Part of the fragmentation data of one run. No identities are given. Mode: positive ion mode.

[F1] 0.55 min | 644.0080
MZ  rel. int. (%)
644.0097  100
569.5405  6
525.1085  5
518.7681  6
477.8827  7
463.7826  7
452.2008  6
437.1930  5
385.8426  8
362.9840  6
331.0030  6
310.1524  9
225.0791  7

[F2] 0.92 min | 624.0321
MZ  rel. int. (%)
622.0292  100
540.0052  10

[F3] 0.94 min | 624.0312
MZ  rel. int. (%)
622.0291  100
540.0056  12
477.9889  5

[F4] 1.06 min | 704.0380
MZ  rel. int. (%)
685.9630  5
646.0142  5
645.0114  26
644.3416  6
644.0078  100
602.0230  20
583.0229  6
564.2256  5
418.2004  5
355.2216  5
337.1999  5
308.2021  4
258.9751  5
84.0238  5

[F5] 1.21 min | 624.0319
MZ  rel. int. (%)
622.0289  100
540.0047  10
477.9881  4

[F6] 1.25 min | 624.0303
MZ  rel. int. (%)
622.0287  100
540.0051  11
477.9893  5

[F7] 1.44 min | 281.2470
MZ  rel. int. (%)
233.1325  5
223.0030  8
191.0774  7
173.0010  7
162.9729  12
149.0227  100
141.9677  10
131.9697  6
119.0828  6
115.9794  16
115.0055  7
111.0824  7
95.0875  10
65.0372  10

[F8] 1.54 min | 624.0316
MZ  rel. int. (%)
622.0288  100
540.0038  11

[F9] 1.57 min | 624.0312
MZ  rel. int. (%)
622.0289  100
558.0158  4
540.0058  11
477.9879  5

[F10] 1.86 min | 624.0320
MZ  rel. int. (%)
622.0287  100
558.0159  4
540.0045  11

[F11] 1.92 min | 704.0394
MZ  rel. int. (%)
645.0113  20
644.0098  100
610.1169  6
602.0239  12
542.1917  5
526.1942  6
488.0081  5
373.1071  6
343.1994  6
315.0689  7
297.1635  7
255.9993  6
168.0008  6
80.9471  8

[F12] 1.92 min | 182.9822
MZ  rel. int. (%)
162.1246  8
141.9558  28
128.9380  8
126.9667  6
115.9616  4
98.9686  5
97.9673  100
93.0659  5
84.9588  17

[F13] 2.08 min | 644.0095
MZ  rel. int. (%)
644.0103  100
602.0321  14
507.9359  5
478.2610  5
471.1953  5
457.9229  5
437.1401  6
378.1779  5
370.0058  5
334.1554  6
323.2260  8
319.1982  11
311.1655  13
130.9911  7

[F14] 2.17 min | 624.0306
MZ  rel. int. (%)
622.0288  100
540.0045  10

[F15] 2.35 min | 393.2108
MZ  rel. int. (%)
393.2072  100
335.1620  12
331.1316  8
328.1563  8
311.1644  15
309.1483  19
307.1293  6
295.1921  15
214.0580  6
201.0640  7
149.0244  35
131.0011  8
101.9870  7
97.1011  7

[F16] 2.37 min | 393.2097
MZ  rel. int. (%)
393.2099  100
355.1978  3
337.1828  8
335.1655  6
321.2152  4
311.1581  6
309.1469  15
307.1544  4
295.1923  10
229.0880  4
165.0337  9
149.0226  25
131.9743  4
85.0992  4

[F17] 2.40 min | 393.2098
MZ  rel. int. (%)
393.2082  100
391.2173  3
338.1812  3
337.1799  11
335.1657  9
333.1429  4
329.1738  8
321.2285  3
313.1661  3
311.1645  18
295.1860  4
293.1747  4
149.0246  14
133.0886  4

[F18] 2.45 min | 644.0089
MZ  rel. int. (%)
644.0082  100
602.0217  9
586.4313  9
549.1812  10
388.9805  8
355.9902  8
346.1835  9
337.9353  11
330.1631  9
311.1657  10
298.9348  8
256.9927  8
190.0537  8
97.0997  10

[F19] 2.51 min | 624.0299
MZ  rel. int. (%)
622.0292  100
558.0160  4
540.0062  12
477.9888  5

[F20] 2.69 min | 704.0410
MZ  rel. int. (%)
667.3335  6
645.0139  40
644.0096  100
562.0060  7
541.5401  8
497.2498  6
477.9942  10
353.9297  6
335.1676  11
319.1025  7
313.1631  6
240.0332  7
212.9379  8
80.9442  12

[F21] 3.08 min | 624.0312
MZ  rel. int. (%)
622.0292  100
540.0047  10
477.9886  4

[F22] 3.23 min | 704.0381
MZ  rel. int. (%)
647.0105  6
644.0073  100
602.0186  11
585.0964  6
559.7319  7
517.9932  6
440.7942  5
430.8758  5
360.9706  7
359.9250  6
319.1935  12
301.2036  5
299.1985  5
209.0870  6

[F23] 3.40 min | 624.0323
MZ  rel. int. (%)
622.0286  100
540.0041  11
477.9885  5

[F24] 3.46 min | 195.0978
MZ  rel. int. (%)
195.1003  34
192.1754  30
180.0222  36
171.9556  36
171.0750  36
160.1130  40
156.1718  64
139.0699  100
137.0372  44
135.0434  76
111.0808  47
109.9263  75
98.9933  40
98.9339  47

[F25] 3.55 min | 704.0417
MZ  rel. int. (%)
645.0122  14
644.0095  100
622.0284  14
602.0291  7
582.0214  5
522.0501  4
466.2397  6
430.0826  5
385.8141  5
363.0291  5
355.0705  5
314.0107  5
278.0872  5
82.9463  8

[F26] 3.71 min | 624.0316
MZ  rel. int. (%)
622.0287  100
540.0047  11

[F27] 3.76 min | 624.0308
MZ  rel. int. (%)
622.0296  100
558.0143  4
540.0062  11
477.9910  5

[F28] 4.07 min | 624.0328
MZ  rel. int. (%)
622.0292  100
558.0157  4
540.0062  12
477.9895  6

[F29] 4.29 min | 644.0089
MZ  rel. int. (%)
644.0089  100
602.0146  7
557.2914  6
502.8710  5
439.1794  5
375.0891  7
321.2125  13
304.9304  5
286.0101  6
263.0519  5
233.1471  6
194.9376  5
166.9574  7
139.1410  6

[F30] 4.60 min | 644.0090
MZ  rel. int. (%)
644.0087  100
540.2211  7
523.2014  6
476.9532  6
465.3221  6
409.9899  8
361.2609  7
349.8982  6
343.9984  7
321.2117  18
295.1923  12
240.8947  8
212.9952  7
143.1166  9

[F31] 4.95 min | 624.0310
MZ  rel. int. (%)
622.0291  100
540.0055  11

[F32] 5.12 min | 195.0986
MZ  rel. int. (%)
184.0105  24
179.0558  33
175.1096  18
154.0837  29
151.9382  22
137.1277  28
135.0407  100
130.0522  28
121.0644  22
116.9734  89
108.0882  23
107.0481  25
97.9905  49
85.0412  30

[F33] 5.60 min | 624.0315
MZ  rel. int. (%)
622.0289  100
540.0056  11

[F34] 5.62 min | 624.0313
MZ  rel. int. (%)
622.0290  100
540.0043  11
477.9887  5

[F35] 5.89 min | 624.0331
MZ  rel. int. (%)
622.0289  100
540.0049  10
477.9891  4

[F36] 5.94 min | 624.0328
MZ  rel. int. (%)
622.0294  100
540.0050  10

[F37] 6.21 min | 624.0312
MZ  rel. int. (%)
622.0294  100
540.0045  11

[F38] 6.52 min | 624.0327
MZ  rel. int. (%)
622.0287  100
540.0045  11

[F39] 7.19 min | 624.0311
MZ  rel. int. (%)
622.0286  100
540.0052  11
477.9883  4

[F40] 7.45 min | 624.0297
MZ  rel. int. (%)
622.0294  100
540.0054  10

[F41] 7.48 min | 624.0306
MZ  rel. int. (%)
622.0291  100
540.0050  11
477.9891  4

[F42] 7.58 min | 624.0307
MZ  rel. int. (%)
622.0289  100
540.0046  13
477.9878  5

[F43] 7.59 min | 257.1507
MZ  rel. int. (%)
211.9420  46
197.0464  44
195.1061  44
179.1190  61
176.9533  61
157.0267  47
155.0250  47
143.9984  98
142.9970  75
135.9636  100
121.1027  47
116.1020  45
111.1162  79
93.0702  50

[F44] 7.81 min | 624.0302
MZ  rel. int. (%)
622.0292  100
540.0063  10

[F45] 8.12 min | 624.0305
MZ  rel. int. (%)
622.0292  100
540.0052  11

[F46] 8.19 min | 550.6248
MZ  rel. int. (%)
550.6243  100
548.5967  5
512.7679  4
490.1031  6
445.3383  5
440.2023  4
350.2720  5
305.9317  4
278.1504  8
221.1360  4
195.0500  10
193.0523  15
136.9710  4
74.0445  5

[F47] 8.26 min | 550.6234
MZ  rel. int. (%)
550.6257  100
548.7949  5
530.4239  4
494.0032  6
460.1679  4
439.3473  4
325.2194  5
319.1895  4
298.3411  4
281.0559  6
210.0534  5
193.0530  17
156.9991  5
133.1058  5

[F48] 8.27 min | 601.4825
MZ  rel. int. (%)
601.4839  43
413.8721  6
390.2291  5
304.3013  6
283.2637  5
265.0704  5
264.0952  7
249.0762  21
197.0121  10
194.9975  26
180.9973  21
179.0000  100
164.9856  48
133.0856  6

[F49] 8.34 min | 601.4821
MZ  rel. int. (%)
601.4828  42
501.3757  6
494.4307  6
371.1963  6
317.1762  7
265.1023  10
263.0930  11
249.0783  23
197.0102  12
180.9987  14
179.0007  100
168.0839  8
164.9838  47
89.0593  6

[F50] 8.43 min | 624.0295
MZ  rel. int. (%)
622.0284  100
540.0038  10

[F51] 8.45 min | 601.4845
MZ  rel. int. (%)
601.4847  40
353.2633  10
331.9798  6
311.2910  10
263.0922  22
250.0827  8
194.9973  17
181.0008  16
180.0021  21
179.0004  100
166.9823  13
164.9830  59
126.0230  6
85.1021  7

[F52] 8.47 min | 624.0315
MZ  rel. int. (%)
622.0290  100
540.0050  11

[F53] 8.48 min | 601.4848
MZ  rel. int. (%)
601.4828  38
495.3307  6
440.2655  5
417.2632  7
365.1157  5
353.2675  8
321.2036  5
249.0755  45
244.1674  6
194.9954  26
180.9980  17
178.9999  100
164.9828  43
150.9960  5

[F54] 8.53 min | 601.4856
MZ  rel. int. (%)
601.4829  47
507.4196  7
393.9659  7
333.1726  7
314.8391  7
263.0942  22
249.0806  15
194.9950  19
180.9987  14
179.0003  100
166.9816  8
164.9846  30
148.0088  8
99.1156  6

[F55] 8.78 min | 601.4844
MZ  rel. int. (%)
601.4857  38
417.2741  4
267.0922  6
263.0948  9
252.0711  5
250.0791  7
249.0794  11
196.9923  9
194.9957  22
179.0007  100
164.9847  32
89.0582  6

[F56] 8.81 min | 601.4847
MZ  rel. int. (%)
601.4800  57
598.8911  4
558.0176  4
263.0934  14
251.0670  5
249.0766  29
196.9966  4
194.9945  18
180.9971  11
179.0000  100
164.9846  32
133.0848  5

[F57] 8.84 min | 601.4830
MZ  rel. int. (%)
601.4832  45
263.0926  8
249.0783  15
194.9961  13
180.9977  8
179.0002  100
164.9837  36

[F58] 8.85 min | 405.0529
MZ  rel. int. (%)
405.0553  100
330.0029  19
328.0125  64
298.0416  9
296.0424  11
283.2579  8
261.0740  22
251.0463  22
220.9962  15
219.0047  22
207.1248  9
185.0387  18
171.1367  9
149.0228  11

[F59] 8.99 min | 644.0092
MZ  rel. int. (%)
644.0062  25
642.4891  15
641.4778  59
626.5780  10
601.4739  12
392.3095  10
373.2932  22
311.2898  8
178.9994  15
159.0689  7
137.0083  21
121.0114  100
113.1407  8
105.0662  8

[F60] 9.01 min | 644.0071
MZ  rel. int. (%)
644.0131  12
642.4818  23
641.4791  31
628.5930  10
626.5768  11
602.4895  13
391.3038  20
373.2906  29
283.2612  15
263.0923  10
178.9986  25
164.9818  13
153.0022  12
121.0131  100

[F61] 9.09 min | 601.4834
MZ  rel. int. (%)
601.4846  24
263.0945  5
249.0783  10
194.9952  18
180.9987  10
179.0004  100
166.9810  5
164.9842  45

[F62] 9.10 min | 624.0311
MZ  rel. int. (%)
622.0284  100
540.0049  11

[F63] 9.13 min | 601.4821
MZ  rel. int. (%)
601.4841  40
263.0922  12
251.0751  4
249.0768  22
194.9937  17
180.9994  8
180.0012  17
179.0002  100
166.9802  7
164.9848  39

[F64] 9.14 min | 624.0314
MZ  rel. int. (%)
622.0289  100
540.0053  10

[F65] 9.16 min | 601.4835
MZ  rel. int. (%)
601.4831  43
263.0933  12
250.0770  6
249.0779  11
194.9950  8
179.0003  100
164.9846  34

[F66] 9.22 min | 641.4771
MZ  rel. int. (%)
641.4756  85
639.5532  19
638.5814  12
625.5735  14
601.4865  31
373.2912  31
354.3278  11
349.2184  12
195.9992  11
178.9992  43
159.0263  13
137.0084  31
121.0124  100
97.1058  9

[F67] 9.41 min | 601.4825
MZ  rel. int. (%)
601.4838  26
263.0939  9
249.0781  10
194.9946  10
180.0010  20
179.0004  100
164.9849  25

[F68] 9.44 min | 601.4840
MZ  rel. int. (%)
601.4811  44
263.0946  7
249.0784  18
194.9957  12
180.9965  10
179.0005  100
165.9849  5
164.9851  27

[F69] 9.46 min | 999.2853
MZ  rel. int. (%)
997.1737  21
503.1054  9
445.1165  16
429.0871  30
415.0322  16
371.1006  58
356.0695  43
355.0693  100
341.0184  45
281.0498  71
266.9965  28
221.0805  9
147.0649  10
73.0451  15

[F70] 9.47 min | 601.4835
MZ  rel. int. (%)
601.4825  38
263.0947  9
249.0789  18
194.9933  11
180.9993  12
179.0002  100
165.9843  6
164.9841  37

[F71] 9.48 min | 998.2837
MZ  rel. int. (%)
503.1039  10
445.1176  14
429.0894  35
373.1005  18
371.0984  40
358.0601  8
355.0685  100
341.0177  47
297.0823  8
281.0507  48
266.9982  39
223.0633  19
147.0656  19
73.0451  9

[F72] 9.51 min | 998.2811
MZ  rel. int. (%)
446.1152  13
431.0847  10
429.0883  29
371.1026  34
355.0686  100
341.0163  38
299.0590  7
297.0816  16
281.0512  24
266.9966  21
223.0634  18
221.0847  10
207.0302  9
147.0651  7

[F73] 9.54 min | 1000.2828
MZ  rel. int. (%)
445.1213  14
429.0874  30
415.0342  9
371.1017  31
359.0281  9
355.0693  100
343.0160  11
341.0189  31
281.0493  30
267.9972  11
223.0632  12
207.0312  7
147.0631  12
73.0458  8

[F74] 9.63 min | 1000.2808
MZ  rel. int. (%)
445.1201  13
429.0854  40
415.0330  12
371.0994  32
359.0274  12
356.0686  32
355.0693  100
341.0158  51
297.0813  9
281.0494  34
266.9995  19
223.0629  24
221.0851  10
147.0653  12

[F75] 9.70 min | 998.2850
MZ  rel. int. (%)
503.1017  6
445.1184  14
429.0891  25
372.1029  10
371.0999  46
355.0692  100
341.0184  42
282.0520  9
281.0514  32
266.9986  18
223.0622  18
149.0425  6
147.0653  9
73.0462  6

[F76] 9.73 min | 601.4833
MZ  rel. int. (%)
601.4843  33
263.0951  6
249.0788  17
194.9957  13
180.9981  12
179.0007  100
165.9846  9
164.9845  43

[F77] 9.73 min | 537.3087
MZ  rel. int. (%)
537.3068  39
497.2772  28
479.2641  63
453.7720  8
441.2151  11
419.2325  10
408.7873  11
363.7899  20
318.7871  7
299.3052  43
283.2854  11
282.2790  100
256.2634  8
223.0638  7

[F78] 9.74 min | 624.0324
MZ  rel. int. (%)
622.0295  100
540.0045  11

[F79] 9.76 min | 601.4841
MZ  rel. int. (%)
601.4840  56
598.8995  15
598.3951  7
417.2668  4
263.0937  13
249.0776  18
197.0104  4
194.9943  17
180.9973  12
178.9994  100
165.9839  9
164.9848  38

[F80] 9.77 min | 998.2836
MZ  rel. int. (%)
445.1148  15
429.0880  27
373.0980  12
371.1006  41
356.0699  29
355.0686  100
341.0176  33
299.0593  10
282.0516  10
281.0507  46
266.9978  19
223.0625  17
207.0323  10
147.0651  9

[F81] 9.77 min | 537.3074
MZ  rel. int. (%)
537.3108  43
534.3983  17
498.2765  38
497.2755  69
453.7749  18
441.2274  13
419.2423  11
408.7869  26
363.1731  30
318.7884  17
299.3090  40
282.2789  100
273.7929  10
251.0535  13

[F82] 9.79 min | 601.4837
MZ  rel. int. (%)
601.4837  42
599.3957  7
598.8983  17
598.3959  18
263.0938  12
250.0798  4
249.0790  23
194.9948  10
180.9989  13
179.0003  100
164.9843  43

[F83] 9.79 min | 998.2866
MZ  rel. int. (%)
445.1184  10
429.0890  28
372.1013  9
371.1015  44
357.0658  19
356.0695  27
355.0683  100
341.0177  39
297.0793  8
281.0503  43
266.9986  22
223.0629  18
207.0316  11
147.0652  12

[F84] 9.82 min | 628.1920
MZ  rel. int. (%)
429.0884  12
371.1004  16
357.0627  18
355.0690  100
342.0173  11
341.0168  20
281.0508  47
266.9994  46
224.0639  18
223.0626  47
207.0297  27
179.0042  9
149.0421  8
73.0469  8

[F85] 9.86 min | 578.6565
MZ  rel. int. (%)
578.6591  100
576.8854  36
576.3849  43
575.4005  3
540.3084  2
537.3121  6
521.5709  2
479.2648  5
457.2885  2
296.3297  3
282.2802  6
125.1329  3
111.1147  3
57.0752  2

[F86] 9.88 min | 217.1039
MZ  rel. int. (%)
217.1040  100
214.2478  12
204.9846  6
187.1220  6
177.1234  5
174.9594  6
173.9946  5
158.1571  5
156.1731  32
133.9299  35
111.0374  6
83.0886  7

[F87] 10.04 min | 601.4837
MZ  rel. int. (%)
601.4839  33
263.0948  7
249.0791  10
194.9948  13
180.9974  9
179.0004  100
165.9848  6
164.9849  30

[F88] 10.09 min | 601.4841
MZ  rel. int. (%)
601.4849  48
264.0952  5
263.0950  11
249.0784  21
194.9947  10
180.9977  14
180.0014  13
179.0000  100
165.9845  6
164.9843  36

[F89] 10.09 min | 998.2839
MZ  rel. int. (%)
445.1177  15
430.0864  12
429.0872  31
373.0994  12
371.1003  48
357.0665  19
355.0696  100
342.0172  10
341.0176  43
282.0513  10
281.0504  37
266.9991  22
223.0632  16
147.0656  12

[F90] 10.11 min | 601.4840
MZ  rel. int. (%)
601.4828  45
263.0931  11
250.0794  4
249.0797  16
197.0102  5
194.9946  14
180.9976  7
179.0002  100
165.9847  6
164.9846  32

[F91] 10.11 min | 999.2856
MZ  rel. int. (%)
445.1184  15
430.0895  13
429.0877  33
372.1013  13
371.1008  34
356.0697  30
355.0688  100
342.0185  10
341.0173  35
282.0518  10
281.0508  31
266.9980  20
223.0632  14
147.0649  10

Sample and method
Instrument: impact
Run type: standard
Material: Pseudomonas aeruginosa secondary metabolite standards (PA mix)
Title: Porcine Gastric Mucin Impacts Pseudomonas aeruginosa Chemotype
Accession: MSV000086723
